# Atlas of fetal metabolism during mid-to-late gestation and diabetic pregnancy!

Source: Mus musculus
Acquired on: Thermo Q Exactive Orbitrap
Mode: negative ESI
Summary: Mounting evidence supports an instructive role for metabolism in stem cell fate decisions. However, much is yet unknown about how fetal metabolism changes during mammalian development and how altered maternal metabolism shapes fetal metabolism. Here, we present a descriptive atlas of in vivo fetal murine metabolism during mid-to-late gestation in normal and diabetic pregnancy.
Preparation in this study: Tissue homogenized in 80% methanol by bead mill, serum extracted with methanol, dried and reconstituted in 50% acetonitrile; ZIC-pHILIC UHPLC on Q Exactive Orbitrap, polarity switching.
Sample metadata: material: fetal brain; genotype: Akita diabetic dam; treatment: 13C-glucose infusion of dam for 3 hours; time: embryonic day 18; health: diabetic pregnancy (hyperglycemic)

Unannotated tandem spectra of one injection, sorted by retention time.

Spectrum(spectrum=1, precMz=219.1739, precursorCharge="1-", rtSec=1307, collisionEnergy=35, peak_list=[(94.9914, 7), (219.1740, 999)])

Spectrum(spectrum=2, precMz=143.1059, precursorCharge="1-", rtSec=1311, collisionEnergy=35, peak_list=[(63.0381, 32), (66.0588, 28), (74.9915, 33), (76.9898, 260), (78.9983, 68), (95.0589, 31), (99.0437, 43), (99.9241, 208), (143.1059, 999)])

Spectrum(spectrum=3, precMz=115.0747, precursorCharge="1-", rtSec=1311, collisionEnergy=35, peak_list=[(59.0122, 131), (68.9942, 134), (71.0123, 801), (71.0485, 232), (72.0437, 73), (74.9921, 199), (115.0747, 999)])

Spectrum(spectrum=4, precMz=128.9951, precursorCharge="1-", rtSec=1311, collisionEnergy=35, peak_list=[(56.0134, 29), (58.9923, 772), (68.9941, 689), (85.0278, 143), (98.9878, 40), (103.0395, 36), (111.0433, 51), (128.9951, 999)])

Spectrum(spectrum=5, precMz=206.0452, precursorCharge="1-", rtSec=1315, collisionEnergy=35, peak_list=[(56.9942, 52), (74.9921, 72), (79.9557, 59), (140.9634, 55), (166.0525, 999), (188.9377, 65)])

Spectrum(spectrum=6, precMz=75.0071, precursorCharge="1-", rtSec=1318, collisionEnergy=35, peak_list=[(63.9450, 21), (68.3270, 21), (72.9914, 32), (75.0071, 999)])

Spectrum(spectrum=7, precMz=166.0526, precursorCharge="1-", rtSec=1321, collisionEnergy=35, peak_list=[(60.9914, 14), (68.9941, 80), (79.9556, 359), (80.9635, 24), (122.9659, 32), (140.9760, 22), (166.0525, 999)])

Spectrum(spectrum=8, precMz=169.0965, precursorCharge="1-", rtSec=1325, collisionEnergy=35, peak_list=[(54.9790, 45), (60.0072, 50), (71.0123, 76), (94.9912, 105), (125.0959, 115), (142.1211, 80), (169.0965, 999)])

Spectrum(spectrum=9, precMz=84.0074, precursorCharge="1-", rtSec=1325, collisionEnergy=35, peak_list=[(50.0662, 980), (70.0871, 852), (71.4572, 999)])

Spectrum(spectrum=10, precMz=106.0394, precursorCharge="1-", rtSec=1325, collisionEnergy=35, peak_list=[(60.9524, 86), (64.0174, 120), (65.0127, 161), (87.9234, 114), (106.0392, 999)])

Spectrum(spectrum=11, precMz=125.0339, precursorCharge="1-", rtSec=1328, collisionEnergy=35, peak_list=[(51.1611, 699), (56.8188, 622), (59.8042, 557), (62.3150, 599), (67.6523, 630), (69.0332, 837), (75.3495, 646), (86.3185, 668), (92.8216, 698), (97.0277, 999), (116.3540, 799), (125.0341, 988)])

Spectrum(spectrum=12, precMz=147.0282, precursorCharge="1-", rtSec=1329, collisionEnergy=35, peak_list=[(60.0004, 693), (85.0275, 730), (89.8606, 761), (147.0289, 999)])

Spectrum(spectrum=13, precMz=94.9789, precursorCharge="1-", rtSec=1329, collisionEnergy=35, peak_list=[(58.9703, 23), (76.9683, 999), (94.9789, 805)])

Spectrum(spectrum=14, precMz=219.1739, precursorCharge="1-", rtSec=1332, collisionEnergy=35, peak_list=[(219.0834, 13), (219.1039, 5), (219.1389, 14), (219.1739, 999), (219.2188, 11), (219.2517, 9)])

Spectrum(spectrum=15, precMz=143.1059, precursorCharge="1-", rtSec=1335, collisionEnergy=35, peak_list=[(67.9348, 21), (76.9897, 237), (78.9983, 36), (99.9239, 168), (130.8935, 24), (140.0308, 24), (143.1059, 999)])

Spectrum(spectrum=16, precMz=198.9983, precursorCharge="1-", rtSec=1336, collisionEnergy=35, peak_list=[(58.9923, 209), (68.9941, 297), (78.9572, 112), (90.9695, 24), (128.9569, 22), (128.9951, 999), (132.9834, 26), (146.9856, 174), (148.0685, 22), (152.1480, 21), (154.9579, 169), (162.9602, 21), (172.9760, 30), (180.9541, 26)])

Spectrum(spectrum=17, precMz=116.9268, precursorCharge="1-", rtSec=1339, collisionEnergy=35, peak_list=[(59.0124, 16), (60.9915, 375), (71.0485, 20), (72.9680, 149), (73.0279, 223), (74.9921, 43), (99.0068, 23), (99.9240, 182), (116.9268, 999)])

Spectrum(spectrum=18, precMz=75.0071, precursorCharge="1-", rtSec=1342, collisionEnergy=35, peak_list=[(54.2885, 19), (58.9250, 21), (63.0447, 18), (70.7640, 21), (72.9915, 56), (75.0071, 999)])

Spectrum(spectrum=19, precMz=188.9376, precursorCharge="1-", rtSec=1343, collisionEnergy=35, peak_list=[(56.9943, 773), (99.0417, 54), (112.0815, 57), (114.9637, 129), (148.9599, 340), (162.9595, 57), (188.9377, 999)])

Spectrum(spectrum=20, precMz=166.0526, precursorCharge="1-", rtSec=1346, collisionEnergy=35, peak_list=[(60.9916, 12), (68.9941, 69), (79.9556, 349), (80.9635, 35), (122.9657, 33), (140.9763, 22), (166.0525, 999)])

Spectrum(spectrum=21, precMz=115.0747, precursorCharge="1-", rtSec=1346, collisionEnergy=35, peak_list=[(59.0120, 71), (59.9375, 54), (68.9940, 79), (71.0121, 917), (71.0484, 168), (72.0440, 67), (73.0387, 68), (74.9920, 291), (87.9196, 53), (111.9540, 63), (115.0747, 999)])

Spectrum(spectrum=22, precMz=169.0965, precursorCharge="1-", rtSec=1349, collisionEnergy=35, peak_list=[(72.8843, 67), (94.9912, 95), (98.0473, 76), (125.0955, 176), (169.0964, 999)])

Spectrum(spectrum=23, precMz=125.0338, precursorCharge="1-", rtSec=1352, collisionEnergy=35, peak_list=[(65.9969, 539), (88.9586, 454), (98.0613, 423), (122.0948, 436), (125.0339, 999)])

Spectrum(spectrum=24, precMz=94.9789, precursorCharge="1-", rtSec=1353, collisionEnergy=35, peak_list=[(76.9683, 999), (94.9789, 817)])

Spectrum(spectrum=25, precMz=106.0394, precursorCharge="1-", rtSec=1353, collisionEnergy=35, peak_list=[(64.0176, 91), (65.0130, 217), (78.9486, 71), (87.9240, 153), (101.9375, 85), (103.9189, 94), (106.0391, 999)])

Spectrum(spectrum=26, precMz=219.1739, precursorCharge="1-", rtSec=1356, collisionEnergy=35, peak_list=[(219.0894, 14), (219.1393, 10), (219.1740, 999), (219.2163, 7), (219.2715, 6)])

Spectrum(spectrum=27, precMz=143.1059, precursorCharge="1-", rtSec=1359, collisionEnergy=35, peak_list=[(71.0118, 32), (76.9896, 330), (78.9984, 93), (79.9680, 34), (82.0207, 38), (99.9240, 120), (143.1059, 999)])

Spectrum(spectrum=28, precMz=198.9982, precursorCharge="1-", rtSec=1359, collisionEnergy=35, peak_list=[(58.9922, 258), (68.9941, 288), (74.9920, 27), (78.9575, 119), (128.9950, 999), (129.0337, 25), (130.9914, 33), (132.9825, 29), (146.9855, 174), (154.9577, 114), (172.9746, 48)])

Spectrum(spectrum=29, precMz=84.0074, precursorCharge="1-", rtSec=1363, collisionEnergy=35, peak_list=[(51.3468, 833), (58.0478, 878), (69.2899, 999), (78.0945, 941)])

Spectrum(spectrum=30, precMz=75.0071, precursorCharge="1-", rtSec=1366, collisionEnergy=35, peak_list=[(72.9914, 57), (75.0071, 999)])

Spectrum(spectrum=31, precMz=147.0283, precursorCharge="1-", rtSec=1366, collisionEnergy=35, peak_list=[(76.9652, 461), (79.0563, 439), (147.0278, 999)])

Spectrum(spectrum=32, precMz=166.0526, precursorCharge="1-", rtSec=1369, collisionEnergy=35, peak_list=[(60.9915, 10), (68.9941, 56), (79.9556, 349), (80.9635, 34), (122.9657, 24), (140.9761, 16), (166.0525, 999)])

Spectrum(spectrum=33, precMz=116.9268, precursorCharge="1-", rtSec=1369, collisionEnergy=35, peak_list=[(54.9194, 11), (59.0121, 14), (59.9151, 10), (60.9915, 246), (72.9680, 89), (73.0278, 134), (74.9921, 20), (99.0072, 14), (99.9241, 220), (116.9267, 999)])

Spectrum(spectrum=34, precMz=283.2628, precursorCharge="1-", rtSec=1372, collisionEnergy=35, peak_list=[(166.0527, 12), (283.2628, 999)])

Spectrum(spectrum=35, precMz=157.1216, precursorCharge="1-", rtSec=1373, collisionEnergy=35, peak_list=[(74.9919, 40), (90.9697, 488), (113.0592, 41), (134.9714, 28), (157.1216, 999)])

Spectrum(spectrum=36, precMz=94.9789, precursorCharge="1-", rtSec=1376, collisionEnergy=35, peak_list=[(76.9683, 999), (94.9789, 608)])

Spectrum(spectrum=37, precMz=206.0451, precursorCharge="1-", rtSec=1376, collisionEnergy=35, peak_list=[(79.9555, 62), (166.0525, 999)])

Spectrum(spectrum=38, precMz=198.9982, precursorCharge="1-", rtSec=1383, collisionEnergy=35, peak_list=[(58.9923, 228), (68.9941, 283), (128.9951, 999), (146.9856, 118), (154.9580, 62)])

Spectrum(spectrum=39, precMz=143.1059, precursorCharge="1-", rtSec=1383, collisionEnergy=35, peak_list=[(72.1026, 24), (78.9983, 56), (99.0432, 83), (99.9242, 101), (124.8355, 29), (125.0589, 37), (143.1059, 999)])

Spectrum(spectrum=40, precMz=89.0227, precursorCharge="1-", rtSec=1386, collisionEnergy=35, peak_list=[(59.0124, 48), (69.9435, 29), (71.0122, 36), (73.0099, 52), (86.0846, 29), (89.0227, 999)])

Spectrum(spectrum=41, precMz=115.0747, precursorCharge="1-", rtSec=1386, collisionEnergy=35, peak_list=[(68.9941, 91), (71.0122, 999), (71.0484, 135), (115.0747, 893)])

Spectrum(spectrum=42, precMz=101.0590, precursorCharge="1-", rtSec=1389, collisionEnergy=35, peak_list=[(56.9942, 999), (60.9915, 538), (61.9867, 44), (73.0277, 27), (99.0412, 54), (101.0590, 895)])

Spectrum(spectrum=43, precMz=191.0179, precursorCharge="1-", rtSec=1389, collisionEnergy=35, peak_list=[(71.0119, 100), (85.0276, 255), (87.0071, 999), (108.0612, 87), (111.0067, 739), (166.0529, 190)])

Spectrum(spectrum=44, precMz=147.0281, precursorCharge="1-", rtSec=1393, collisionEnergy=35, peak_list=[(61.9868, 270), (85.0277, 238), (87.0071, 297), (147.0275, 999)])

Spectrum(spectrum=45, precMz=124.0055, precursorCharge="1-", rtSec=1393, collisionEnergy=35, peak_list=[(79.9556, 445), (124.0053, 999)])

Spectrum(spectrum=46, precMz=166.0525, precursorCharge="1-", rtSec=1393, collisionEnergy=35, peak_list=[(68.9941, 55), (79.9556, 358), (80.9635, 30), (122.9659, 12), (166.0525, 999)])

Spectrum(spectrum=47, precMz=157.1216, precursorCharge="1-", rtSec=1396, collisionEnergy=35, peak_list=[(53.8935, 14), (74.9921, 17), (77.0275, 18), (90.9695, 41), (113.0590, 66), (134.9709, 21), (157.1217, 999)])

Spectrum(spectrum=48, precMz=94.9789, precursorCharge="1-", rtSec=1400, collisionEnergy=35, peak_list=[(76.9683, 999), (94.9788, 684)])

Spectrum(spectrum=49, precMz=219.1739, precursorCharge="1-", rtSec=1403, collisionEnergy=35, peak_list=[(133.0642, 9), (219.1739, 999)])

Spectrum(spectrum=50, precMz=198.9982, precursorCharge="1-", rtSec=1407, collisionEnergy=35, peak_list=[(58.9923, 197), (68.9941, 273), (128.9951, 999), (130.9903, 32), (146.9858, 145), (154.9586, 24), (180.9556, 28)])

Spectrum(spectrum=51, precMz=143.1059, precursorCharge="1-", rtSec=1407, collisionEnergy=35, peak_list=[(78.9984, 59), (99.0432, 96), (143.1059, 999)])

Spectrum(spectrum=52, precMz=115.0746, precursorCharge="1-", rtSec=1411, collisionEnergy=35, peak_list=[(59.0124, 48), (68.9940, 112), (71.0122, 795), (71.0485, 148), (72.0154, 50), (73.9834, 49), (97.0279, 51), (115.0747, 999)])

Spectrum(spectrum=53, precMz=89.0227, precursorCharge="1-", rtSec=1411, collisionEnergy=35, peak_list=[(53.9436, 38), (59.0121, 44), (71.0123, 39), (71.9344, 35), (89.0227, 999)])

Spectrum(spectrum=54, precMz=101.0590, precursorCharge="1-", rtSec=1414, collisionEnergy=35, peak_list=[(56.9942, 805), (60.9915, 461), (73.0279, 23), (99.0409, 34), (101.0590, 999)])

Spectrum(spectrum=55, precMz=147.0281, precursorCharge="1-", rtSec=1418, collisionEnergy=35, peak_list=[(59.0127, 488), (79.9642, 483), (147.0271, 999)])

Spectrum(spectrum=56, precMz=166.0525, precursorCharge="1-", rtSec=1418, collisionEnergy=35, peak_list=[(68.9941, 59), (79.9556, 352), (80.9634, 36), (122.9657, 7), (166.0525, 999)])

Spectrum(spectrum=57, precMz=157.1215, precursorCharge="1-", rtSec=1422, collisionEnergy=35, peak_list=[(90.9695, 25), (113.0592, 89), (122.9372, 16), (134.9711, 27), (157.1217, 999)])

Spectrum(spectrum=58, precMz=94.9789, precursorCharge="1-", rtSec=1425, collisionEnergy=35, peak_list=[(76.9683, 999), (94.9788, 671)])

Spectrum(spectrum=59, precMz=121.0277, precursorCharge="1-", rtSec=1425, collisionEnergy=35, peak_list=[(57.0626, 50), (71.0990, 60), (79.9557, 73), (81.0200, 49), (93.0330, 103), (94.9913, 591), (95.1138, 71), (121.0277, 999)])

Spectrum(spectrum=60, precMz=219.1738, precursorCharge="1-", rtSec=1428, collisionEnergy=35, peak_list=[(219.1152, 8), (219.1393, 12), (219.1739, 999), (219.2185, 9), (219.2580, 12)])
